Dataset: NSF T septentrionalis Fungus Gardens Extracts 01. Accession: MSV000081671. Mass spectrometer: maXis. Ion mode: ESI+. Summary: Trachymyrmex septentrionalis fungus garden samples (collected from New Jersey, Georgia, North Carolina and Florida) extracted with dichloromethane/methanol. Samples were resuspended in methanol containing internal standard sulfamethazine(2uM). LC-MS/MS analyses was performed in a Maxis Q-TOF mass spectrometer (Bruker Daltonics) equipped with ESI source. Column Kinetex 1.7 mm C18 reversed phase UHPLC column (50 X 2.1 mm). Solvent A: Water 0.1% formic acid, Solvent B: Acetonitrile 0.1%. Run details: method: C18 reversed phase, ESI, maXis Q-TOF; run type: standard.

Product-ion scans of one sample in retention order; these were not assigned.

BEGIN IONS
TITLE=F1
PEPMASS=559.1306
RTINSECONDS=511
225.057 11
226.046 15
286.011 9
287.005 14
300.062 14
301.056 12
356.072 12
357.069 32
358.072 14
559.132 100
END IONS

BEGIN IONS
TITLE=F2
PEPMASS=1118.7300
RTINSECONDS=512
509.462 12
516.228 11
549.497 12
550.495 28
551.497 18
595.203 18
694.667 19
696.653 100
697.644 81
698.648 33
END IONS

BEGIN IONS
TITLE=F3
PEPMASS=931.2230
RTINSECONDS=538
355.069 25
356.067 19
357.064 39
358.075 23
359.072 21
373.090 27
430.091 20
527.223 15
929.234 100
931.236 52
END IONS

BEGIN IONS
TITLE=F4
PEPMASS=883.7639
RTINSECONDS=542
184.081 9
283.015 9
533.148 6
547.220 8
549.244 7
591.263 28
592.264 15
608.262 42
609.268 100
693.847 6
END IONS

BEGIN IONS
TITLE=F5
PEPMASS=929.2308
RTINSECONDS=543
299.064 16
300.066 18
355.071 71
356.072 45
357.072 23
359.028 38
361.025 23
430.086 15
431.084 15
929.225 100
END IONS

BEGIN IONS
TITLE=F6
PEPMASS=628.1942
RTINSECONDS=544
223.063 37
225.042 23
281.049 19
285.010 46
299.062 52
300.062 17
355.069 100
356.070 42
357.065 18
359.028 32
END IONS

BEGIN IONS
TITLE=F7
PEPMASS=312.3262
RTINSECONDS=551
228.230 12
268.299 11
271.292 10
312.329 100
END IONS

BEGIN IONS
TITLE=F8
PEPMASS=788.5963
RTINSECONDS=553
184.073 100
185.080 8
284.812 7
298.071 9
301.292 7
308.816 8
603.533 14
604.540 12
785.165 11
786.158 14
END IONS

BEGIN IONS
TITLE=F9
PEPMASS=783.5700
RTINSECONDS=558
184.075 100
225.057 11
269.148 8
273.117 8
304.061 8
405.933 8
510.929 8
597.480 9
623.485 8
637.388 8
END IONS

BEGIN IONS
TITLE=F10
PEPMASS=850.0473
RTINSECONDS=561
355.061 11
356.060 4
577.511 8
578.518 6
675.980 4
676.005 4
798.516 4
808.005 100
809.001 24
810.009 4
END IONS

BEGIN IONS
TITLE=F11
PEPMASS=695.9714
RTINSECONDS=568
233.169 54
234.172 47
275.254 48
282.820 49
436.401 47
449.970 60
497.388 60
575.524 51
597.483 100
598.495 50
END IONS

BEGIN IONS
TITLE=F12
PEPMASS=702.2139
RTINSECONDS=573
223.064 22
225.043 25
285.010 23
299.062 74
341.018 23
355.069 100
356.068 30
357.069 28
359.028 65
360.028 22
END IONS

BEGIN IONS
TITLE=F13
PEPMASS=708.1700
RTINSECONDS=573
225.057 12
288.007 11
299.061 18
300.066 20
356.072 19
357.069 24
358.068 18
360.033 13
361.027 12
708.170 100
END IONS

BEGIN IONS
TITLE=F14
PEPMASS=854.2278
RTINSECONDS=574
355.069 93
356.075 43
357.066 75
361.030 36
373.094 27
429.097 26
577.519 43
807.997 100
809.005 33
854.237 42
END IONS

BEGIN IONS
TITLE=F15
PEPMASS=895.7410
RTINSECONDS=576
319.221 41
355.069 19
357.068 22
359.032 23
575.502 24
595.469 19
598.473 22
603.547 21
617.506 32
895.737 100
END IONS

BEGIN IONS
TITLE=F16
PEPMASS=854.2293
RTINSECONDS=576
287.013 17
355.068 60
356.073 49
357.067 83
358.068 27
359.029 22
359.066 17
372.094 26
807.995 62
854.236 100
END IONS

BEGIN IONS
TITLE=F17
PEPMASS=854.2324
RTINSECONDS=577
285.016 51
299.061 66
355.067 83
357.068 93
358.064 53
359.031 55
371.095 54
577.512 49
807.997 100
854.226 83
END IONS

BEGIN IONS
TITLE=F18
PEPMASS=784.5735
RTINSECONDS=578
184.074 100
184.163 15
186.073 20
233.183 25
289.179 17
387.253 15
601.518 19
603.519 36
617.509 19
784.575 17
END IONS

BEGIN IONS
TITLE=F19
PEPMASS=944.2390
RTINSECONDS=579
223.061 33
237.080 69
299.068 37
301.058 31
355.068 100
356.075 96
357.069 74
361.038 31
429.082 29
944.247 60
END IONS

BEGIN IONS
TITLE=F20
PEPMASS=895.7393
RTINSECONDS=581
183.139 17
225.035 18
285.010 18
343.020 17
355.073 25
430.093 24
577.521 33
598.486 19
599.525 22
895.729 100
END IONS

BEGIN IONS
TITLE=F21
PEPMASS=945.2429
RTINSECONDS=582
238.080 40
240.098 25
241.093 27
355.068 47
356.068 56
357.071 56
358.068 31
431.086 43
943.248 100
945.241 90
END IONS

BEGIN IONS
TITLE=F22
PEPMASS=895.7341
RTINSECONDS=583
355.072 19
360.022 12
371.099 10
429.091 11
575.502 16
602.517 12
603.538 13
615.508 12
617.510 22
895.740 100
END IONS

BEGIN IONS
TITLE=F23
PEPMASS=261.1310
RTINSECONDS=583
179.120 10
184.099 12
232.860 9
243.162 10
261.129 100
END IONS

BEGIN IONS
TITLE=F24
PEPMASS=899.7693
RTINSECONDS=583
183.136 47
251.239 32
265.250 25
601.529 25
603.527 100
617.518 89
618.507 58
895.739 26
896.734 50
897.742 50
END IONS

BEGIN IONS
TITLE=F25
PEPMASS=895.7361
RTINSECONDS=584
233.226 13
240.100 23
355.076 15
357.066 15
430.083 13
599.498 15
603.535 30
617.520 29
618.522 13
895.739 100
END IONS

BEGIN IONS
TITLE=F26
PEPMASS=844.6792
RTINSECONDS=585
223.067 11
225.042 15
285.008 15
299.062 34
341.016 11
355.071 100
356.070 21
359.036 24
371.105 12
429.082 15
END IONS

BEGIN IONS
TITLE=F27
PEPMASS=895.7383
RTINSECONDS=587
279.237 13
299.053 18
339.287 17
429.082 11
575.501 14
601.525 22
617.510 31
641.494 14
893.767 10
895.732 100
END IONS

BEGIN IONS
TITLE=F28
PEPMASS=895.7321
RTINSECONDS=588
300.058 26
319.240 28
355.067 36
575.514 25
577.524 26
595.471 25
601.528 43
615.251 28
617.518 49
895.736 100
END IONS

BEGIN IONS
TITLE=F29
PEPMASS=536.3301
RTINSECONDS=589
253.043 68
254.040 17
282.281 37
299.068 26
309.105 87
310.103 15
327.111 18
365.167 100
478.495 25
479.497 28
END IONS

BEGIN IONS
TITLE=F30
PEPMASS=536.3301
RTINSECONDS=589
253.043 58
254.041 16
282.280 31
309.102 100
310.104 14
327.111 10
365.170 94
478.503 65
520.518 12
533.331 10
END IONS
